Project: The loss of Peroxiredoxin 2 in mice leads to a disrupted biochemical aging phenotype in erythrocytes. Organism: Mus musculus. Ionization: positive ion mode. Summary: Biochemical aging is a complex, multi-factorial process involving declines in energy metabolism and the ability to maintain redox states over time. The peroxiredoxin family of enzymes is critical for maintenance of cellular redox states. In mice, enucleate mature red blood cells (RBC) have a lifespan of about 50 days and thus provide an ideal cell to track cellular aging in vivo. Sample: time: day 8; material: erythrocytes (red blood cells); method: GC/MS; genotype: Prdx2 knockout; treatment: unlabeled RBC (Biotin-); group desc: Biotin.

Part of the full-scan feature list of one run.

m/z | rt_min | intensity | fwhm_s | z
206.4 | 11.69 | 1.1e5 | 4 | -
193.2 | 11.70 | 7.2e4 | 4 | -
77.1 | 11.71 | 8.0e4 | 6 | -
68.9 | 11.71 | 7.1e4 | 2 | -
72.6 | 11.72 | 1.7e5 | 4 | -
147.3 | 11.73 | 2.1e5 | 2 | -
206.5 | 11.74 | 1.3e5 | 2 | -
146.3 | 11.74 | 7.4e4 | 4 | -
267.2 | 11.75 | 6.7e4 | 1 | -
281.1 | 11.76 | 1.1e5 | 2 | -
148.1 | 11.76 | 9.9e4 | 3 | -
208.3 | 11.76 | 9.8e4 | 4 | -
209.2 | 11.77 | 7.7e4 | 1 | -
193.1 | 11.78 | 7.4e4 | 2 | -
74.3 | 11.81 | 9.6e4 | 1 | -
72.1 | 11.81 | 8.0e4 | 1 | -
327.2 | 11.83 | 1.2e5 | 1 | 1
206.5 | 11.83 | 1.2e5 | 2 | -
209.2 | 11.83 | 9.8e4 | 2 | -
326.5 | 11.83 | 7.0e4 | 2 | -
95.1 | 11.83 | 6.7e4 | 2 | -
76.1 | 11.84 | 7.0e4 | 1 | -
191.1 | 11.86 | 8.3e4 | 6 | -
55.2 | 11.88 | 7.8e4 | 1 | -
76.8 | 11.89 | 6.8e4 | 3 | -
298.8 | 11.91 | 1.1e5 | 2 | -
72.3 | 11.91 | 9.9e4 | 3 | -
281.2 | 11.92 | 1.3e5 | 3 | -
298.1 | 11.93 | 2.8e5 | 1 | -
314.7 | 11.93 | 2.2e5 | 2 | -
369.1 | 11.93 | 1.8e5 | 1 | -
341.0 | 11.93 | 1.5e5 | 1 | 1
253.2 | 11.93 | 1.4e5 | 1 | 1
77.1 | 11.93 | 1.3e5 | 2 | -
217.2 | 11.93 | 1.3e5 | 1 | -
385.2 | 11.93 | 1.2e5 | 1 | -
227.2 | 11.93 | 1.2e5 | 1 | -
316.2 | 11.93 | 7.9e4 | 1 | -
384.2 | 11.93 | 7.6e4 | 1 | -
313.8 | 11.93 | 7.5e4 | 1 | -
